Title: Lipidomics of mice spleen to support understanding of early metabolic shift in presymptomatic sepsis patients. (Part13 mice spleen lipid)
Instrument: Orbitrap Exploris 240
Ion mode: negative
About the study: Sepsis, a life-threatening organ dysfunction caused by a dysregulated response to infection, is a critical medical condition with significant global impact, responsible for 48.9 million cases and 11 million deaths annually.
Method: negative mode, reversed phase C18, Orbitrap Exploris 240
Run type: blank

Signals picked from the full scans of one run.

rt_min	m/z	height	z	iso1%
20.64	877.837	3.6e4	-	-
20.64	488.828	3.1e4	-	-
20.65	934.782	3.9e4	-	-
20.65	342.969	3.3e4	-	-
20.65	626.253	3.1e4	-	-
20.66	928.835	4.8e4	-	-
20.66	449.855	3.6e4	-	-
20.66	762.772	3.3e4	-	-
20.66	274.982	3.2e4	-	-
20.66	655.815	2.8e4	-	-
20.66	611.862	2.5e4	-	-
20.66	552.857	2.3e4	-	-
20.68	257.919	4.3e4	-	-
20.68	359.875	2.9e4	-	-
20.69	659.825	4.0e4	-	-
20.69	298.156	3.9e4	-	-
20.69	692.849	3.8e4	-	-
20.69	912.789	3.7e4	-	-
20.69	935.795	3.2e4	-	-
20.69	520.838	3.0e4	-	-
20.69	852.818	2.9e4	-	-
20.69	501.115	2.7e4	-	-
20.69	386.861	2.6e4	-	-
20.69	318.937	2.3e4	-	-
20.70	679.820	5.5e4	-	-
20.70	529.146	4.6e4	-	-
20.70	922.815	3.2e4	-	-
20.71	349.944	2.9e4	-	-
20.71	587.827	2.6e4	-	-
20.71	241.947	2.5e4	-	-
20.71	758.853	2.4e4	-	-
20.71	590.902	2.2e4	-	-
20.72	790.774	3.5e4	-	-
20.72	460.865	2.8e4	-	-
20.72	1002.765	2.7e4	-	-
20.72	437.892	2.6e4	-	-
20.72	683.831	2.5e4	-	-
20.73	612.848	4.0e4	-	-
20.73	286.922	3.3e4	-	-
20.73	248.952	2.4e4	-	-
20.73	637.832	2.4e4	-	-
20.74	490.823	3.0e4	-	-
20.74	535.289	2.8e4	-	-
20.74	579.872	2.8e4	-	-
20.74	498.784	2.7e4	-	-
20.74	656.812	2.5e4	-	-
20.74	385.879	2.2e4	-	-
20.74	322.904	2.1e4	-	-
20.75	350.928	5.5e4	-	-
20.75	747.806	3.0e4	-	-
20.75	618.222	2.8e4	-	-
20.76	475.886	4.7e4	-	-
20.76	856.765	4.6e4	-	-
20.76	647.860	2.9e4	-	-
20.76	239.067	2.6e4	-	-
20.77	410.162	3.4e4	-	-
20.77	586.811	3.2e4	-	-
20.77	416.846	2.9e4	-	-
20.79	546.182	3.3e4	-	-
20.79	705.821	2.6e4	-	-
20.79	447.918	2.4e4	-	-
20.79	227.494	2.1e4	-	-
20.80	584.814	4.3e4	-	-
20.80	219.845	3.4e4	-	-
20.80	722.786	2.8e4	-	-
20.80	245.893	2.6e4	-	-
20.80	318.952	2.4e4	-	-
20.80	655.816	2.3e4	-	-
20.81	720.790	4.7e4	-	-
20.81	370.886	3.5e4	-	-
20.81	232.932	3.3e4	-	-
20.81	402.885	2.7e4	-	-
20.81	386.940	2.2e4	-	-
20.81	392.856	2.1e4	-	-
20.82	516.827	3.9e4	-	-
20.82	417.899	2.8e4	-	-
20.82	792.786	2.6e4	-	-
20.83	393.893	5.5e4	-	-
20.83	461.881	4.6e4	-	-
20.83	277.067	2.7e4	-	-
20.84	434.862	5.6e4	-	-
20.84	485.886	4.4e4	-	-
20.84	344.135	3.1e4	-	-
20.85	203.941	5.6e4	-	-
20.85	620.844	2.5e4	-	-
20.85	574.848	2.5e4	-	-
20.85	514.163	2.5e4	-	-
20.85	478.944	2.3e4	-	-
20.85	783.775	2.3e4	-	-
20.85	938.791	2.2e4	-	-
20.85	411.881	2.2e4	-	-
20.86	355.158	5.2e4	-	-
20.86	609.556	4.5e4	-	-
20.86	557.834	4.1e4	-	-
20.86	554.213	3.9e4	-	-
20.86	252.927	3.3e4	-	-
20.86	503.140	2.7e4	-	-
20.86	380.159	2.3e4	-	-
20.86	276.961	2.1e4	-	-
20.87	359.875	3.2e4	-	-
